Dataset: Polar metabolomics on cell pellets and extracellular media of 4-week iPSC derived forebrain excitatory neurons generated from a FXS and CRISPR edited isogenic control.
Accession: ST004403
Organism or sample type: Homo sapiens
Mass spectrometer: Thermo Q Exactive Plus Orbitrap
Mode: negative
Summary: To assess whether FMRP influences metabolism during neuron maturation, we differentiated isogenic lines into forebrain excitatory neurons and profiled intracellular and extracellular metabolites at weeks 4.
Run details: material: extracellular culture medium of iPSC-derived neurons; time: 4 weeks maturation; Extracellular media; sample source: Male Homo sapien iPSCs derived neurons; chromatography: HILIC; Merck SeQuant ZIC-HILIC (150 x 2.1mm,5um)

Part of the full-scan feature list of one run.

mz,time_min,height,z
107.035,5.84,7.0e6,-
109.040,5.84,4.5e6,1
82.028,5.84,2.1e6,-
122.035,5.84,1.2e6,-
230.103,5.85,5.7e6,1
497.173,5.85,2.8e6,1
411.057,5.85,1.8e6,1
89.023,5.86,1.9e6,-
114.055,5.89,1.2e6,-
132.056,5.91,3.9e6,1
131.035,5.91,2.1e6,-
118.040,5.91,2.1e6,-
120.056,5.91,1.8e6,-
171.067,5.91,1.7e6,1
157.051,5.91,1.6e6,-
130.040,5.91,1.6e6,-
105.045,5.91,1.5e6,1
121.051,5.91,1.4e6,-
146.045,5.91,1.4e6,1
133.051,5.91,1.2e6,-
159.067,5.91,1.1e6,-
94.979,6.08,5.6e6,-
151.025,6.25,1.2e7,1
94.979,6.34,7.6e6,-
106.040,6.37,5.9e6,-
132.056,6.37,1.8e6,-
91.029,6.37,1.2e6,-
116.071,6.39,1.4e8,1
89.023,6.51,1.7e6,-
115.058,6.51,1.1e6,-
306.120,6.56,6.6e6,1
340.104,6.56,5.2e6,1
106.040,6.56,3.9e6,-
94.979,6.60,9.0e6,-
76.969,6.60,1.2e6,-
114.055,6.63,1.7e8,1
115.058,6.63,9.6e6,1
105.018,6.63,1.5e6,-
172.097,6.70,4.2e6,-
220.101,6.70,1.3e6,1
202.048,6.70,1.1e6,-
180.066,6.72,3.2e7,1
106.040,6.72,2.1e7,1
107.035,6.72,9.8e6,-
109.040,6.72,6.6e6,-
145.051,6.72,5.5e6,-
132.056,6.72,4.5e6,-
91.029,6.72,3.6e6,-
216.087,6.72,3.3e6,1
82.028,6.72,2.8e6,-
92.024,6.72,2.7e6,-
131.035,6.72,2.6e6,-
148.051,6.72,2.6e6,-
122.035,6.72,2.3e6,-
134.035,6.72,2.2e6,-
157.051,6.72,1.8e6,-
163.062,6.72,1.8e6,-
120.056,6.72,1.8e6,-
105.045,6.72,1.7e6,-
121.051,6.72,1.7e6,-
130.040,6.72,1.7e6,-
171.067,6.72,1.7e6,-
150.066,6.72,1.6e6,-
124.050,6.72,1.6e6,-
133.051,6.72,1.6e6,-
107.024,6.72,1.6e6,-
118.040,6.72,1.5e6,-
123.055,6.72,1.4e6,-
81.044,6.72,1.4e6,-
175.062,6.72,1.4e6,-
82.040,6.72,1.4e6,-
108.019,6.72,1.3e6,-
159.067,6.72,1.3e6,-
99.019,6.72,1.2e6,-
95.024,6.72,1.2e6,-
186.078,6.72,1.2e6,-
110.035,6.72,1.1e6,-
383.123,6.75,4.0e6,1
354.032,6.75,2.3e6,1
109.040,6.77,2.0e6,-
83.024,6.77,2.0e6,-
94.979,6.89,6.4e6,-
131.035,6.94,1.1e6,-
172.957,6.96,2.2e6,-
107.035,7.03,3.6e6,-
145.051,7.03,1.8e6,1
131.035,7.03,1.1e6,-
135.029,7.27,3.1e7,1
165.040,7.27,8.3e6,1
83.024,7.27,3.0e6,-
191.056,7.27,1.5e6,1
131.035,7.27,1.2e6,-
208.934,7.32,3.4e6,-
92.927,7.32,1.8e6,-
98.966,7.32,1.6e6,-
94.924,7.32,1.4e6,-
210.931,7.32,1.4e6,-
106.040,7.34,1.2e7,1
145.051,7.34,2.5e6,1
132.056,7.34,2.5e6,-
148.051,7.34,1.5e6,-
92.024,7.34,1.4e6,-
122.035,7.34,1.4e6,-
136.051,7.34,1.4e6,-
134.035,7.34,1.3e6,-
292.104,7.35,3.2e7,1
128.891,7.37,1.9e6,-
83.024,7.39,1.5e6,-
217.048,7.42,5.8e7,1
285.046,7.42,8.1e6,-
92.927,7.42,2.6e6,-
207.068,7.42,2.0e6,1
94.924,7.42,1.8e6,-
286.912,7.42,1.3e6,-
232.925,7.42,1.2e6,-
96.968,7.44,5.9e6,-
98.966,7.44,2.3e6,-
130.888,7.44,2.1e6,1
284.049,7.44,2.0e6,-
181.071,7.46,1.2e7,1
379.115,7.47,1.7e6,1
129.018,7.49,2.3e6,1
89.023,7.51,2.3e6,-
142.050,7.51,1.3e6,1
135.029,7.51,1.2e6,-
371.137,7.52,1.6e6,1
106.040,7.54,7.7e6,-
83.024,7.54,2.2e6,1
132.056,7.54,1.8e6,-
74.023,7.68,3.1e6,-
300.130,7.70,7.8e6,1
308.116,7.71,1.4e6,-
74.023,7.73,6.5e6,-
292.017,7.73,1.2e6,-
259.091,7.73,4.8e6,1
118.050,7.75,9.5e7,1
195.050,7.75,2.1e6,1
72.008,7.75,1.2e6,-
298.115,7.76,1.2e6,-
165.040,7.78,1.1e7,1
106.040,7.80,1.5e7,1
107.035,7.80,7.2e6,1
94.979,7.80,6.5e6,-
132.056,7.80,3.2e6,1
109.040,7.80,3.0e6,1
145.051,7.80,2.9e6,1
131.035,7.80,2.3e6,-
91.029,7.80,1.9e6,-
89.023,7.80,1.8e6,-
118.040,7.80,1.7e6,-
130.040,7.80,1.7e6,-
157.051,7.80,1.5e6,-
122.035,7.80,1.5e6,-
134.035,7.80,1.4e6,-
148.051,7.80,1.4e6,-
171.067,7.80,1.3e6,-
121.051,7.80,1.2e6,-
120.056,7.80,1.2e6,-
105.045,7.80,1.2e6,-
290.089,7.82,1.5e6,1
295.103,7.83,1.5e6,1
130.050,7.87,5.2e6,1
154.061,7.89,5.5e7,1
331.114,7.92,2.9e6,1
109.039,7.97,3.2e6,-
83.024,7.97,2.6e6,-
88.039,7.99,4.5e6,1
106.040,8.01,9.2e6,1
107.035,8.01,4.5e6,1
132.056,8.01,2.4e6,1
145.051,8.01,2.2e6,-
118.040,8.01,1.1e6,-
94.979,8.08,5.7e6,-
322.114,8.09,1.5e6,-
113.023,8.11,1.2e6,-
193.035,8.13,2.1e7,1
124.006,8.13,2.1e6,-
131.034,8.13,1.2e6,-
145.061,8.16,3.9e7,1
127.050,8.16,2.9e6,-
313.113,8.16,2.3e6,1
128.034,8.20,4.7e6,1
487.179,8.23,7.3e6,1
131.045,8.27,3.2e6,1
341.109,8.28,8.9e6,1
107.035,8.30,3.0e6,-
473.163,8.30,2.6e6,1
83.024,8.30,2.1e6,-
145.051,8.30,1.5e6,1
161.045,8.30,1.5e6,1
91.029,8.30,1.3e6,1
496.179,8.30,3.8e6,1
94.979,8.32,6.0e6,-
188.056,8.32,1.3e6,1
104.034,8.42,2.6e6,-
106.040,8.47,8.8e6,1
132.056,8.47,1.9e6,-
107.035,8.49,4.3e6,1
109.040,8.49,3.0e6,1
83.024,8.49,2.7e6,-
145.051,8.49,2.4e6,-
91.029,8.49,1.5e6,1
131.035,8.49,1.4e6,-
122.035,8.49,1.2e6,-
148.051,8.49,1.2e6,-
136.051,8.49,1.2e6,-
446.152,8.52,2.1e6,1
104.034,8.56,2.6e7,-
74.023,8.56,2.9e6,1
231.060,8.56,2.5e6,1
146.045,8.56,1.5e6,1
151.062,8.56,1.2e6,-
281.087,8.57,1.3e6,1
174.040,8.63,1.5e7,1
94.979,8.75,6.5e6,-
118.050,8.88,1.4e6,1
106.040,8.90,6.5e6,1
107.035,8.90,2.9e6,-
109.040,8.90,2.5e6,1
83.024,8.90,2.4e6,-
145.051,8.90,1.5e6,1
132.056,8.90,1.4e6,1
294.083,8.95,4.5e6,1
94.979,9.02,6.3e6,-
172.957,9.02,2.0e6,-
106.040,9.14,2.3e6,-
89.023,9.19,1.7e6,-
94.979,9.21,5.5e6,-
175.024,9.21,1.5e6,-
101.023,9.26,1.4e6,-
106.040,9.31,3.7e6,-
89.023,9.31,2.0e6,-
107.035,9.31,1.8e6,-
106.040,9.36,6.5e6,1
145.051,9.36,1.4e6,1
94.979,9.41,6.5e6,-
409.060,9.41,5.0e6,-
103.002,9.41,1.7e6,-
101.023,9.41,1.4e6,1
193.035,9.43,9.7e7,1
113.023,9.43,5.8e6,-
131.034,9.43,2.5e6,1
89.023,9.43,2.1e6,-
387.079,9.45,3.6e6,1
395.064,9.48,1.8e7,1
394.068,9.48,4.5e6,-
175.024,9.48,2.5e6,-
133.013,9.55,5.5e6,1
106.040,9.55,4.5e6,-
130.086,9.57,6.0e6,-
179.055,9.57,2.0e6,1
132.056,9.57,1.5e6,-
96.968,9.74,3.6e6,-
94.979,9.77,4.8e6,-
135.029,9.77,1.9e6,-
78.958,9.77,1.5e6,-
106.040,9.81,3.6e7,-
106.040,9.91,4.1e7,1
107.035,9.93,2.0e7,1
109.039,9.93,1.2e7,1
145.051,9.93,1.1e7,1
83.024,9.93,8.9e6,1
131.035,9.93,8.0e6,-
91.029,9.93,6.8e6,-
148.051,9.93,6.3e6,1
122.035,9.93,5.6e6,1
134.035,9.93,5.2e6,-
157.051,9.93,5.1e6,-
118.040,9.93,5.1e6,1
136.051,9.93,5.0e6,-
130.040,9.93,4.9e6,-
120.056,9.93,4.9e6,-
92.024,9.93,4.8e6,1
163.062,9.93,4.4e6,-
133.051,9.93,4.2e6,-
105.045,9.93,4.0e6,1
159.067,9.93,3.8e6,-
90.008,9.93,3.5e6,1
175.062,9.93,3.3e6,-
82.028,9.93,3.3e6,-
150.066,9.93,3.2e6,1
124.050,9.93,2.9e6,-
108.019,9.93,2.8e6,-
107.024,9.93,2.8e6,-
147.067,9.93,2.8e6,-
93.008,9.93,2.7e6,-
121.040,9.93,2.7e6,-
123.055,9.93,2.7e6,-
187.062,9.93,2.6e6,-
81.044,9.93,2.6e6,-
95.024,9.93,2.4e6,-
110.035,9.93,2.3e6,-
172.062,9.93,2.3e6,-
82.040,9.93,2.2e6,-
177.077,9.93,2.1e6,-
144.056,9.93,2.1e6,-
198.078,9.93,2.1e6,-
173.046,9.93,2.0e6,-
119.024,9.93,1.9e6,-
146.071,9.93,1.8e6,1
98.023,9.93,1.8e6,-
146.035,9.93,1.8e6,-
133.040,9.93,1.8e6,-
201.078,9.93,1.7e6,-
216.089,9.93,1.7e6,-
137.035,9.93,1.7e6,-
116.024,9.93,1.7e6,-
125.035,9.93,1.6e6,-
184.062,9.93,1.6e6,-
99.019,9.93,1.6e6,-
214.073,9.93,1.6e6,-
210.078,9.93,1.5e6,-
138.066,9.93,1.5e6,-
111.019,9.93,1.5e6,-
158.046,9.93,1.4e6,-
164.046,9.93,1.4e6,-
117.020,9.93,1.4e6,-
97.039,9.93,1.4e6,-
111.055,9.93,1.3e6,-
76.987,9.93,1.3e6,-
86.023,9.93,1.3e6,-
94.003,9.93,1.3e6,-
166.061,9.93,1.2e6,-
108.055,9.93,1.2e6,-
174.066,9.93,1.2e6,-
152.046,9.93,1.2e6,-
150.030,9.93,1.2e6,-
120.019,9.93,1.1e6,-
91.029,10.03,7.3e6,1
149.046,10.03,2.1e6,-
202.073,10.03,2.0e6,-
185.083,10.03,1.3e6,-
135.055,10.03,1.2e6,-
132.056,10.05,1.1e7,-
121.051,10.05,4.4e6,-
171.067,10.05,4.3e6,-
186.078,10.05,3.2e6,-
189.078,10.05,2.8e6,-
162.066,10.05,2.5e6,-
161.046,10.05,2.2e6,-
160.051,10.05,2.2e6,-
190.073,10.05,1.6e6,-
173.082,10.05,1.6e6,-
440.133,10.27,1.9e6,1
106.040,10.51,2.9e6,-
88.987,10.53,2.1e6,-
165.040,10.53,1.6e6,1
88.987,10.61,3.2e6,1
96.959,10.63,3.9e6,-
254.991,10.66,1.2e6,1
96.959,10.70,6.8e7,-
216.909,10.75,2.5e6,-
96.959,10.78,8.8e7,1
194.927,10.78,2.3e7,1
174.937,10.80,1.5e6,-
94.979,10.87,4.5e6,-
106.040,10.92,4.2e6,-
107.035,10.92,1.8e6,-
109.040,10.92,1.7e6,-
83.024,10.92,1.4e6,-
173.008,10.92,1.3e6,1
191.019,10.95,2.4e7,1
111.008,10.95,2.3e6,1
94.979,11.09,4.9e6,-
94.979,11.19,5.1e6,-
131.082,11.53,1.2e6,1
106.040,11.58,2.8e6,-
94.979,11.77,4.6e6,-
106.040,11.79,4.1e6,1
107.035,11.79,2.0e6,1
109.040,11.79,1.6e6,-
83.024,11.79,1.3e6,-
94.979,12.06,4.6e6,-
94.979,12.18,4.9e6,-
106.040,12.25,3.0e6,1
107.035,12.25,1.4e6,-
109.040,12.33,1.1e6,-
94.979,12.45,5.1e6,-
154.061,12.50,1.3e6,-
145.097,12.54,7.2e6,1
94.979,12.62,5.2e6,-
116.927,12.69,2.6e6,-
194.905,12.69,2.4e6,-
94.979,12.74,5.8e6,-
172.957,12.93,2.1e6,-
131.082,13.05,1.2e6,1
173.104,13.08,6.0e6,1
94.979,13.17,5.9e6,-
94.979,13.34,4.8e6,-
94.979,13.68,4.9e6,-
106.040,13.68,4.1e6,-
107.035,13.68,2.1e6,-
94.979,13.83,4.9e6,-
130.086,13.90,3.2e6,-
94.979,14.07,4.8e6,-
94.979,14.38,4.8e6,-
83.024,14.48,1.4e6,1
94.979,14.99,4.7e6,-
94.979,15.60,4.7e6,-
106.040,15.89,3.0e6,-
94.979,16.03,4.3e6,-
194.905,16.30,3.2e6,-
106.040,16.32,3.4e6,-
